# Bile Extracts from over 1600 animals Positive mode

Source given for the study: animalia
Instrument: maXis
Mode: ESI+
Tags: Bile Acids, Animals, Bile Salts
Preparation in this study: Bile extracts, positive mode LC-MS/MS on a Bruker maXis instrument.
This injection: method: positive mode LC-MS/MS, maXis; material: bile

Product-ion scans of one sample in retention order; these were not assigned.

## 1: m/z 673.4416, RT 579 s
BEGIN PEAKS
[135.0018, 82];
[158.9629, 158];
[200.9483, 354];
[206.8775, 102];
[208.8933, 103];
[216.8942, 98];
[216.9210, 444];
[218.9182, 108];
[226.9532, 182];
[270.9872, 82];
[323.1950, 959];
[324.1926, 130];
[325.2073, 178];
[327.2221, 999];
[328.2379, 138];
[395.2121, 85];
[604.5302, 93];
[671.4883, 86]
END PEAKS

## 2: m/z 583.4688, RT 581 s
BEGIN PEAKS
[158.9672, 89];
[176.0628, 138];
[208.8889, 87];
[216.9188, 157];
[218.9203, 87];
[226.9429, 248];
[279.2318, 136];
[294.9398, 82];
[301.2139, 259];
[302.2173, 86];
[303.2538, 85];
[381.1180, 85];
[529.3735, 117];
[529.4030, 151];
[530.3803, 108];
[562.8521, 88];
[581.2830, 95];
[581.4164, 999]
END PEAKS

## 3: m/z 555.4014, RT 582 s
BEGIN PEAKS
[95.0825, 25];
[158.9406, 32];
[158.9633, 360];
[176.0623, 28];
[179.0181, 26];
[216.8932, 90];
[216.9244, 221];
[218.9195, 63];
[226.9507, 280];
[252.2520, 26];
[265.2691, 34];
[266.2783, 25];
[275.1702, 27];
[370.2915, 28];
[451.2592, 27];
[553.3727, 34];
[553.4313, 90];
[555.4059, 999]
END PEAKS

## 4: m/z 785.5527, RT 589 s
BEGIN PEAKS
[158.9597, 137];
[184.0729, 999];
[185.0811, 65];
[216.9235, 88];
[218.9171, 73];
[226.9545, 232];
[231.1880, 58];
[243.9430, 49];
[270.9788, 53];
[326.9100, 54];
[599.5042, 86];
[650.5621, 167];
[651.5535, 65];
[722.4762, 103];
[781.8150, 49];
[782.5173, 65];
[782.5693, 56];
[783.5632, 51]
END PEAKS

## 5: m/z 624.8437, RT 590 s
BEGIN PEAKS
[158.9653, 180];
[162.0521, 47];
[200.9471, 49];
[216.9209, 433];
[218.9187, 124];
[226.9524, 591];
[284.9134, 50];
[331.9474, 69];
[413.9829, 58];
[477.9861, 67];
[540.0058, 205];
[541.0059, 47];
[558.0156, 82];
[559.5102, 95];
[621.8646, 47];
[621.9129, 127];
[622.0276, 999];
[623.0280, 220]
END PEAKS

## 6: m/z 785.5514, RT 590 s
BEGIN PEAKS
[124.0777, 69];
[135.0025, 63];
[146.9751, 133];
[158.9653, 79];
[184.0416, 188];
[184.0724, 999];
[185.0790, 116];
[216.9211, 129];
[226.9215, 120];
[226.9544, 386];
[227.9575, 63];
[243.9458, 65];
[448.9347, 65];
[650.5665, 110];
[651.5794, 93];
[722.5021, 75];
[781.5641, 70];
[782.5628, 161]
END PEAKS

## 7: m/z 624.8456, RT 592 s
BEGIN PEAKS
[158.9646, 341];
[204.9781, 60];
[216.9238, 393];
[218.9224, 161];
[226.8945, 62];
[226.9497, 593];
[248.9183, 48];
[352.9005, 45];
[393.9490, 53];
[413.9782, 81];
[415.9602, 81];
[455.9890, 46];
[477.9947, 131];
[540.0098, 144];
[558.0128, 106];
[621.8785, 76];
[622.0244, 999];
[623.0288, 281]
END PEAKS

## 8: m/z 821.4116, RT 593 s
BEGIN PEAKS
[153.1428, 25];
[157.0778, 44];
[158.9617, 30];
[216.9256, 84];
[218.9197, 46];
[226.9522, 89];
[352.8867, 41];
[537.3217, 24];
[685.4354, 999];
[686.2680, 27];
[686.3151, 33];
[686.4396, 542];
[687.4430, 181];
[688.4581, 29]
END PEAKS

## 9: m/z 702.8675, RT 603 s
BEGIN PEAKS
[156.9790, 25];
[158.9632, 334];
[159.9719, 24];
[164.0345, 25];
[184.0714, 53];
[216.9165, 79];
[218.9203, 27];
[226.8785, 36];
[226.9491, 999];
[227.9166, 37];
[227.9561, 111];
[234.9804, 26];
[244.9862, 30];
[294.9457, 53];
[304.9846, 35];
[335.2046, 35];
[362.9158, 98];
[569.4003, 32]
END PEAKS

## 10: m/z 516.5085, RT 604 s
BEGIN PEAKS
[134.9999, 41];
[148.0930, 25];
[156.9933, 33];
[174.0034, 22];
[176.0600, 67];
[184.9730, 38];
[216.9325, 25];
[264.1579, 23];
[302.1210, 26];
[343.2156, 26];
[516.5103, 999]
END PEAKS

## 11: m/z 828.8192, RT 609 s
BEGIN PEAKS
[158.9667, 172];
[216.9228, 508];
[218.9212, 192];
[226.9521, 999];
[227.9609, 81];
[284.9117, 57];
[294.9349, 174];
[301.1233, 73];
[301.1451, 83];
[352.8888, 209];
[354.8902, 78];
[362.9280, 138];
[420.8735, 146];
[422.8775, 73];
[430.9093, 113];
[647.5131, 70];
[690.5305, 63];
[690.6066, 109]
END PEAKS

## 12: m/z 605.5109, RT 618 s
BEGIN PEAKS
[135.0001, 35];
[148.9190, 39];
[158.9532, 33];
[198.0003, 33];
[200.9539, 163];
[310.2925, 28];
[328.0820, 32];
[399.2806, 27];
[536.9875, 31];
[603.5377, 46];
[605.5137, 999]
END PEAKS

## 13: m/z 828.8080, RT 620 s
BEGIN PEAKS
[146.9830, 73];
[158.9632, 143];
[184.0630, 93];
[216.9227, 371];
[218.9162, 227];
[226.9496, 999];
[270.9734, 80];
[284.9637, 92];
[294.9312, 141];
[352.8979, 228];
[354.8899, 95];
[362.9235, 99];
[420.8864, 144];
[422.8746, 75];
[488.8536, 61];
[490.8618, 75];
[645.4698, 81];
[693.5915, 71]
END PEAKS

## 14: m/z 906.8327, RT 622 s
BEGIN PEAKS
[146.9824, 32];
[158.9653, 103];
[216.9237, 85];
[218.9177, 32];
[226.9496, 999];
[227.9521, 65];
[294.8906, 36];
[294.9435, 89];
[298.0422, 40];
[312.2798, 28];
[340.0225, 29];
[362.9247, 296];
[430.8475, 31];
[430.8867, 116];
[430.9127, 154];
[498.9130, 41];
[566.8722, 29];
[721.4855, 35]
END PEAKS

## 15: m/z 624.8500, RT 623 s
BEGIN PEAKS
[158.9634, 351];
[162.0497, 68];
[200.9578, 58];
[216.9237, 396];
[216.9759, 72];
[218.9199, 127];
[226.9517, 854];
[245.9019, 53];
[350.9842, 61];
[398.9731, 53];
[475.9879, 105];
[477.9323, 71];
[540.0082, 306];
[558.0025, 64];
[621.8175, 69];
[621.8964, 72];
[622.0311, 999];
[623.0316, 196]
END PEAKS

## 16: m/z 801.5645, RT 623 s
BEGIN PEAKS
[146.9800, 30];
[158.9630, 54];
[176.0724, 36];
[216.0919, 24];
[216.9227, 26];
[226.9510, 187];
[243.2065, 22];
[256.9599, 28];
[258.8844, 22];
[326.8781, 25];
[420.8930, 22];
[430.9083, 33];
[521.2238, 47];
[521.3246, 999];
[522.3241, 299];
[523.3098, 83];
[524.3259, 22];
[527.3815, 30]
END PEAKS

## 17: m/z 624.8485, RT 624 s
BEGIN PEAKS
[158.9647, 463];
[163.0003, 47];
[176.0623, 48];
[216.9240, 230];
[218.9205, 74];
[226.9526, 512];
[227.9478, 66];
[284.9187, 66];
[352.9032, 46];
[393.9604, 57];
[415.0208, 50];
[455.9508, 45];
[455.9836, 57];
[477.9901, 63];
[540.0110, 183];
[558.0283, 51];
[622.0255, 999];
[623.0343, 307]
END PEAKS

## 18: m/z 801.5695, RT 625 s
BEGIN PEAKS
[135.0022, 57];
[146.9813, 57];
[158.9557, 98];
[200.9471, 66];
[216.9106, 94];
[226.9510, 328];
[260.9122, 43];
[268.9297, 44];
[270.9846, 89];
[422.8803, 45];
[430.8601, 43];
[521.2166, 69];
[521.2587, 104];
[521.3251, 999];
[522.3259, 427];
[523.3060, 93];
[523.3351, 82];
[801.5701, 69]
END PEAKS

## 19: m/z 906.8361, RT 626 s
BEGIN PEAKS
[158.9628, 155];
[200.9491, 33];
[216.9305, 48];
[226.9537, 999];
[227.9497, 51];
[294.9410, 121];
[311.0168, 31];
[362.9249, 354];
[363.9221, 42];
[430.8589, 47];
[430.9068, 193];
[447.9128, 27];
[498.8958, 102];
[566.8649, 38];
[566.9062, 32];
[703.4317, 30];
[704.6312, 28];
[838.7050, 29]
END PEAKS

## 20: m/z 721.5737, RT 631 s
BEGIN PEAKS
[158.9652, 84];
[176.0560, 75];
[199.9994, 58];
[216.9281, 85];
[226.9499, 298];
[243.9230, 70];
[243.9476, 83];
[246.1222, 70];
[312.0300, 72];
[312.0445, 100];
[325.2026, 77];
[353.1140, 76];
[353.2309, 999];
[354.2255, 98];
[390.3563, 58];
[719.5397, 77];
[719.6617, 75];
[721.5713, 499]
END PEAKS

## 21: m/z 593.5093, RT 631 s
BEGIN PEAKS
[178.9996, 53];
[252.9664, 49];
[267.1103, 51];
[323.1671, 60];
[591.4070, 58];
[591.4655, 51];
[593.5135, 999]
END PEAKS

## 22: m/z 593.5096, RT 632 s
BEGIN PEAKS
[216.9237, 39];
[224.1174, 43];
[226.9556, 41];
[591.4888, 37];
[593.5146, 999]
END PEAKS

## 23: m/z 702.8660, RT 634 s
BEGIN PEAKS
[158.9637, 321];
[162.0411, 27];
[174.0115, 20];
[184.0757, 36];
[226.9494, 999];
[227.9613, 46];
[244.0490, 24];
[294.9397, 124];
[298.0350, 28];
[317.2108, 46];
[353.2437, 22];
[362.9135, 54];
[430.9158, 37];
[468.9718, 21];
[635.5554, 37];
[699.5214, 60];
[700.5099, 40];
[700.5496, 54]
END PEAKS

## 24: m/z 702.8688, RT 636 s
BEGIN PEAKS
[135.0019, 23];
[158.9615, 204];
[185.0809, 23];
[216.9246, 26];
[226.9515, 999];
[228.9541, 52];
[294.9403, 60];
[317.2031, 32];
[338.1886, 27];
[362.9309, 103];
[430.9085, 62];
[699.5454, 37];
[700.5004, 51]
END PEAKS

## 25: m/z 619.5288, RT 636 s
BEGIN PEAKS
[158.9709, 82];
[218.9246, 79];
[226.9491, 70];
[264.2671, 145];
[289.0008, 71];
[351.9692, 78];
[393.9650, 171];
[413.9822, 108];
[455.9987, 111];
[477.9634, 97];
[477.9880, 114];
[539.9902, 305];
[558.0002, 72];
[558.0366, 130];
[616.5639, 452];
[617.4754, 115];
[617.5682, 355];
[619.5196, 999]
END PEAKS

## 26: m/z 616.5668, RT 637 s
BEGIN PEAKS
[216.9215, 47];
[226.9534, 66];
[264.2722, 46];
[270.9365, 32];
[278.1436, 38];
[321.2421, 30];
[555.5175, 29];
[616.5700, 999]
END PEAKS

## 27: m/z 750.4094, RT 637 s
BEGIN PEAKS
[158.9607, 21];
[226.9518, 31];
[420.8805, 28];
[616.4512, 32];
[616.5621, 225];
[617.5739, 83];
[653.2901, 25];
[678.5970, 33];
[693.3555, 22];
[694.3587, 34];
[709.1467, 21];
[709.2258, 58];
[709.3817, 999];
[710.2955, 89];
[710.3804, 492];
[711.3839, 639];
[712.3851, 206];
[750.4020, 43]
END PEAKS

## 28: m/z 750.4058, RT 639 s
BEGIN PEAKS
[226.9508, 36];
[616.5648, 90];
[617.5757, 42];
[709.2239, 50];
[709.3796, 999];
[710.3810, 430];
[711.2557, 55];
[711.3798, 537];
[712.3843, 185];
[713.3861, 55]
END PEAKS

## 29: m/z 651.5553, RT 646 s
BEGIN PEAKS
[107.9700, 65];
[158.9615, 57];
[175.0342, 65];
[226.9496, 116];
[243.9689, 63];
[264.2785, 67];
[265.2721, 60];
[379.1199, 51];
[587.5020, 52];
[649.5807, 59];
[651.5585, 999]
END PEAKS

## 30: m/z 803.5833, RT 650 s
BEGIN PEAKS
[146.9880, 38];
[184.0733, 23];
[226.9494, 34];
[319.2683, 23];
[472.2043, 20];
[521.1422, 33];
[521.3210, 999];
[522.2136, 21];
[522.3255, 262];
[523.3360, 190];
[524.2256, 25];
[524.3001, 26];
[524.3401, 67];
[621.4916, 21];
[623.4982, 21];
[803.5910, 47]
END PEAKS

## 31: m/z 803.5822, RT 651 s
BEGIN PEAKS
[226.9504, 24];
[521.2214, 59];
[521.3205, 999];
[522.3257, 270];
[523.3300, 136];
[524.3177, 40];
[524.3459, 31]
END PEAKS

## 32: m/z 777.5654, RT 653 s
BEGIN PEAKS
[132.9870, 59];
[146.9816, 360];
[309.2813, 54];
[493.2883, 94];
[495.3162, 390];
[495.4714, 54];
[496.1995, 55];
[496.3177, 75];
[502.2681, 52];
[521.3229, 999];
[522.3087, 374];
[523.2906, 130];
[523.3513, 91];
[524.2909, 53];
[575.5026, 150];
[597.4723, 198];
[706.5889, 67];
[721.4830, 145]
END PEAKS

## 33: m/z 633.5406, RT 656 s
BEGIN PEAKS
[158.9644, 209];
[212.2033, 60];
[222.9730, 85];
[225.1034, 74];
[226.9547, 450];
[593.4011, 52];
[633.5403, 999]
END PEAKS

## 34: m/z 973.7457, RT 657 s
BEGIN PEAKS
[146.9796, 39];
[167.0811, 42];
[226.9605, 90];
[294.9338, 59];
[362.9285, 46];
[603.5220, 52];
[623.4987, 139];
[624.5024, 84];
[626.4814, 42];
[905.7524, 999];
[906.6359, 108];
[906.7618, 405];
[907.6661, 46];
[907.7761, 224]
END PEAKS

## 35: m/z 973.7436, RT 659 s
BEGIN PEAKS
[158.9728, 38];
[226.9455, 84];
[265.2676, 49];
[430.9002, 49];
[603.5352, 86];
[623.4744, 73];
[623.5091, 93];
[624.5134, 87];
[625.5176, 41];
[905.5915, 87];
[905.7562, 999];
[906.5618, 52];
[906.6801, 127];
[906.7563, 546];
[907.5069, 52];
[907.7362, 140];
[907.7820, 150];
[908.7730, 39]
END PEAKS

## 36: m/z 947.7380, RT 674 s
BEGIN PEAKS
[577.5423, 61];
[597.4867, 62];
[599.4955, 52];
[601.5205, 68];
[623.5036, 67];
[624.5309, 42];
[879.5145, 137];
[879.6416, 233];
[879.7410, 999];
[880.5546, 50];
[880.6108, 52];
[880.7474, 444];
[880.8278, 59];
[881.7272, 153];
[882.7545, 78]
END PEAKS

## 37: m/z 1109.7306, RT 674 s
BEGIN PEAKS
[158.9638, 405];
[226.9500, 999];
[227.9539, 33];
[566.9183, 32];
[879.7482, 29];
[905.7498, 108];
[906.7558, 52];
[907.7646, 27]
END PEAKS

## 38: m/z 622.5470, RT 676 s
BEGIN PEAKS
[158.9633, 148];
[216.9245, 203];
[216.9690, 118];
[478.9978, 108];
[540.0107, 469];
[540.9885, 131];
[558.0255, 145];
[619.4054, 106];
[622.5500, 999]
END PEAKS

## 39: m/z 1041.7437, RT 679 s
BEGIN PEAKS
[156.9822, 63];
[338.1717, 59];
[358.1698, 52];
[601.4645, 60];
[602.5303, 62];
[623.4543, 68];
[623.5228, 91];
[625.5335, 107];
[905.5080, 74];
[905.5583, 133];
[905.6139, 67];
[905.7558, 999];
[906.4481, 58];
[906.7644, 619];
[907.6649, 82];
[907.7589, 259];
[908.7759, 72]
END PEAKS

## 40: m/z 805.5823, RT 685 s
BEGIN PEAKS
[146.9740, 73];
[184.0665, 93];
[226.9269, 73];
[226.9507, 63];
[405.0878, 60];
[523.2524, 63];
[523.3366, 999];
[524.2470, 63];
[524.2863, 114];
[524.3425, 287];
[525.3594, 85];
[602.5256, 60];
[621.4706, 70];
[623.4799, 57];
[670.6003, 115];
[671.6059, 106];
[674.6111, 57];
[736.6021, 52]
END PEAKS

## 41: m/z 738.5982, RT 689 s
BEGIN PEAKS
[226.9591, 44];
[367.1651, 47];
[367.2344, 428];
[368.2381, 114];
[369.2477, 43];
[670.4406, 48];
[670.4947, 61];
[670.6077, 999];
[671.4996, 69];
[671.5728, 251];
[671.6051, 525];
[672.5874, 122];
[672.6345, 79];
[674.6127, 97];
[696.5862, 48];
[735.4741, 59];
[735.5854, 229];
[736.5748, 242]
END PEAKS

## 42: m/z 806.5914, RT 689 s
BEGIN PEAKS
[158.9637, 56];
[184.0586, 70];
[367.2346, 105];
[523.1508, 56];
[523.2241, 93];
[523.3422, 999];
[524.3378, 511];
[525.3258, 85];
[621.4998, 103];
[670.6061, 572];
[671.5247, 77];
[671.6018, 308];
[672.6122, 126];
[674.5899, 90];
[735.5712, 101];
[736.5410, 54];
[736.5898, 95];
[747.4905, 46]
END PEAKS

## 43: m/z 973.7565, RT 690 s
BEGIN PEAKS
[226.9461, 209];
[294.9409, 39];
[362.9140, 51];
[430.9093, 70];
[601.5200, 50];
[603.5388, 53];
[623.4573, 66];
[623.5015, 118];
[624.5217, 37];
[625.5123, 104];
[905.5672, 36];
[905.7594, 999];
[906.6318, 90];
[906.7712, 544];
[907.6691, 41];
[907.7611, 164];
[907.8123, 85];
[908.7581, 81]
END PEAKS

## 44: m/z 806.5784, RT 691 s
BEGIN PEAKS
[184.0731, 87];
[367.2244, 107];
[367.2466, 136];
[523.3381, 999];
[524.3398, 457];
[525.3393, 85];
[623.4986, 89];
[624.5214, 76];
[670.5090, 64];
[670.6029, 630];
[671.5976, 295];
[672.6082, 135];
[674.6126, 116];
[675.6110, 88];
[735.6013, 165];
[736.5969, 176];
[737.6011, 93];
[806.5848, 97]
END PEAKS

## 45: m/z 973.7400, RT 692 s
BEGIN PEAKS
[226.9487, 202];
[430.9179, 67];
[498.9075, 65];
[602.5237, 85];
[623.5011, 110];
[624.4773, 62];
[625.4782, 89];
[625.5188, 106];
[626.5238, 65];
[905.5269, 72];
[905.5802, 86];
[905.7534, 999];
[906.5208, 69];
[906.5967, 60];
[906.7590, 749];
[907.6627, 58];
[907.7672, 264];
[908.7637, 56]
END PEAKS

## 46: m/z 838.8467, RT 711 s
BEGIN PEAKS
[146.9696, 49];
[158.9594, 133];
[162.0518, 50];
[184.0735, 300];
[226.9509, 999];
[227.9535, 67];
[294.9354, 200];
[352.0292, 45];
[362.8542, 62];
[362.9201, 264];
[384.1001, 49];
[430.8898, 111];
[498.8618, 49]
END PEAKS

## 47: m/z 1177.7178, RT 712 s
BEGIN PEAKS
[132.9879, 47];
[158.9595, 244];
[226.9486, 999];
[227.9583, 43];
[294.9381, 357];
[362.9256, 130];
[430.9173, 79];
[498.9014, 63];
[566.8843, 75];
[903.7348, 60];
[904.7343, 81];
[905.7611, 128];
[906.7379, 101]
END PEAKS

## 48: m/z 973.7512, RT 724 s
BEGIN PEAKS
[158.9600, 132];
[226.9503, 999];
[294.9270, 206];
[362.8995, 238];
[362.9256, 291];
[430.9181, 436];
[498.9010, 126];
[603.5377, 68];
[604.5442, 86];
[621.4855, 109];
[625.5227, 124];
[702.8559, 67];
[903.7089, 98];
[903.7505, 151];
[905.7608, 905];
[906.7564, 528];
[907.7354, 147];
[907.7731, 142]
END PEAKS

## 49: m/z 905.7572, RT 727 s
BEGIN PEAKS
[148.9900, 53];
[158.9648, 113];
[216.9149, 61];
[226.9524, 999];
[263.2434, 61];
[270.9741, 89];
[294.9272, 125];
[295.9364, 63];
[362.9289, 201];
[363.9332, 51];
[430.9099, 194];
[498.8890, 71];
[597.4909, 54];
[603.5175, 67];
[604.4867, 51];
[621.4775, 65];
[780.5504, 116];
[905.7569, 481]
END PEAKS

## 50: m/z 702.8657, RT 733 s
BEGIN PEAKS
[158.9651, 217];
[184.0729, 733];
[185.0773, 46];
[226.9503, 999];
[227.9546, 31];
[294.9387, 36];
[362.9256, 92];
[430.9101, 61]
END PEAKS

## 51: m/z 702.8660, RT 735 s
BEGIN PEAKS
[158.9637, 188];
[184.0727, 491];
[185.0789, 24];
[226.9515, 999];
[227.9539, 35];
[294.9404, 31];
[362.9264, 104];
[430.9108, 54]
END PEAKS

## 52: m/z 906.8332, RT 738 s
BEGIN PEAKS
[146.9816, 63];
[158.9219, 33];
[158.9646, 141];
[200.9551, 30];
[226.8789, 52];
[226.9505, 999];
[227.9350, 32];
[227.9551, 41];
[228.9458, 30];
[278.8989, 30];
[294.9391, 82];
[362.8651, 58];
[362.9249, 408];
[363.9378, 44];
[430.9148, 262];
[498.8987, 121];
[566.8848, 99];
[567.8922, 34]
END PEAKS

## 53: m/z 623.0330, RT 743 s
BEGIN PEAKS
[287.9538, 64];
[291.9389, 83];
[329.9567, 81];
[331.9425, 108];
[351.9646, 128];
[353.9546, 94];
[393.9294, 76];
[393.9718, 283];
[413.9744, 171];
[415.9675, 126];
[455.9839, 216];
[475.9937, 227];
[477.9873, 384];
[539.8948, 70];
[540.0070, 999];
[541.0016, 128];
[558.0197, 390];
[623.0251, 848]
END PEAKS

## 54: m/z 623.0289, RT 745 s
BEGIN PEAKS
[287.9558, 62];
[289.9417, 80];
[290.9299, 74];
[331.9557, 139];
[333.9449, 61];
[351.9649, 110];
[353.9492, 63];
[393.9680, 233];
[413.9753, 175];
[415.9732, 163];
[455.9855, 208];
[457.9856, 65];
[475.9904, 186];
[477.9899, 322];
[540.0045, 999];
[541.0069, 122];
[558.0204, 317];
[623.0316, 944]
END PEAKS

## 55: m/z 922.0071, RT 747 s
BEGIN PEAKS
[158.9718, 55];
[226.9425, 84];
[301.1311, 120];
[431.0383, 48];
[922.0126, 999]
END PEAKS

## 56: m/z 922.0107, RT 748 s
BEGIN PEAKS
[292.9919, 45];
[301.0448, 37];
[301.1347, 105];
[644.0326, 36];
[757.0511, 35];
[790.0013, 47];
[922.0169, 999]
END PEAKS

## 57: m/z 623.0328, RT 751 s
BEGIN PEAKS
[125.9882, 48];
[289.9424, 94];
[290.9294, 47];
[331.9549, 112];
[351.9581, 66];
[373.9615, 50];
[393.9691, 250];
[413.9790, 138];
[415.9695, 138];
[455.9862, 167];
[457.9855, 89];
[475.9926, 171];
[477.9879, 340];
[478.9823, 61];
[540.0058, 999];
[541.0064, 107];
[558.0189, 305];
[623.0343, 901]
END PEAKS

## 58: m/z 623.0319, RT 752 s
BEGIN PEAKS
[204.9737, 63];
[269.9382, 54];
[289.9430, 85];
[290.9282, 67];
[291.9398, 60];
[331.9536, 167];
[351.9598, 74];
[393.9692, 260];
[413.9771, 198];
[415.9700, 147];
[455.9891, 242];
[457.9833, 58];
[475.9965, 285];
[477.9910, 454];
[540.0056, 999];
[541.0080, 124];
[558.0176, 344];
[623.0317, 923]
END PEAKS

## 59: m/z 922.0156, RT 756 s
BEGIN PEAKS
[301.1374, 145];
[302.1350, 33];
[346.9230, 21];
[368.8449, 25];
[374.9784, 26];
[496.7687, 22];
[545.9357, 27];
[557.7881, 22];
[590.6948, 23];
[632.5867, 23];
[647.6026, 24];
[677.9805, 31];
[729.9183, 27];
[789.9861, 34];
[806.8193, 24];
[922.0088, 999]
END PEAKS

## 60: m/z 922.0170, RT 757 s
BEGIN PEAKS
[195.0513, 25];
[205.9561, 23];
[218.0364, 22];
[270.8889, 18];
[280.9319, 21];
[301.1406, 102];
[302.1484, 23];
[491.7596, 19];
[622.0012, 37];
[622.0391, 21];
[644.9861, 22];
[677.9869, 35];
[678.9760, 21];
[696.2817, 23];
[705.9830, 23];
[782.7115, 20];
[790.0026, 54];
[922.0125, 999]
END PEAKS

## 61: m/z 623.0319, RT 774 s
BEGIN PEAKS
[269.9394, 58];
[289.9440, 82];
[331.9534, 126];
[351.9572, 85];
[353.9524, 54];
[373.9656, 51];
[393.9703, 226];
[395.9669, 52];
[413.9756, 161];
[415.9724, 162];
[455.9894, 191];
[457.9802, 61];
[475.9939, 210];
[477.9897, 393];
[540.0076, 999];
[541.0121, 92];
[558.0170, 341];
[623.0325, 819]
END PEAKS

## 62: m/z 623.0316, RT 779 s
BEGIN PEAKS
[287.9466, 57];
[289.9433, 75];
[291.9385, 54];
[331.9521, 134];
[351.9613, 90];
[353.9560, 50];
[393.9708, 245];
[413.9757, 149];
[415.9726, 134];
[455.9879, 206];
[457.9843, 77];
[475.9933, 240];
[477.9893, 413];
[478.9843, 60];
[540.0054, 999];
[541.0079, 98];
[558.0195, 341];
[623.0320, 827]
END PEAKS

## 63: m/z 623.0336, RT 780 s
BEGIN PEAKS
[269.9357, 60];
[289.9416, 67];
[290.9271, 49];
[291.9367, 50];
[331.9530, 124];
[351.9597, 65];
[353.9525, 57];
[393.9710, 247];
[413.9767, 149];
[415.9720, 159];
[455.9868, 214];
[457.9831, 64];
[475.9951, 222];
[477.9904, 390];
[540.0063, 999];
[541.0071, 121];
[558.0173, 329];
[623.0299, 828]
END PEAKS

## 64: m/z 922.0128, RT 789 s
BEGIN PEAKS
[301.1233, 23];
[444.0100, 9];
[453.9323, 12];
[622.0294, 13];
[677.9666, 38];
[729.9292, 12];
[789.9341, 13];
[922.0092, 999]
END PEAKS

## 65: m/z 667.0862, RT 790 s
BEGIN PEAKS
[296.9757, 32];
[394.8616, 35];
[404.2441, 39];
[415.8306, 32];
[415.9696, 33];
[477.9952, 46];
[540.0110, 76];
[541.0092, 35];
[558.0248, 31];
[563.0613, 30];
[621.8445, 40];
[621.9275, 125];
[622.0340, 999];
[623.0399, 130];
[623.1060, 38]
END PEAKS

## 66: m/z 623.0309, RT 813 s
BEGIN PEAKS
[269.9358, 44];
[289.9419, 74];
[331.9535, 126];
[351.9613, 77];
[353.9552, 53];
[373.9621, 47];
[393.9689, 228];
[413.9763, 150];
[415.9731, 134];
[455.9851, 213];
[457.9876, 57];
[475.9936, 222];
[477.9893, 378];
[478.9915, 43];
[540.0070, 999];
[541.0056, 114];
[558.0172, 347];
[623.0326, 873]
END PEAKS
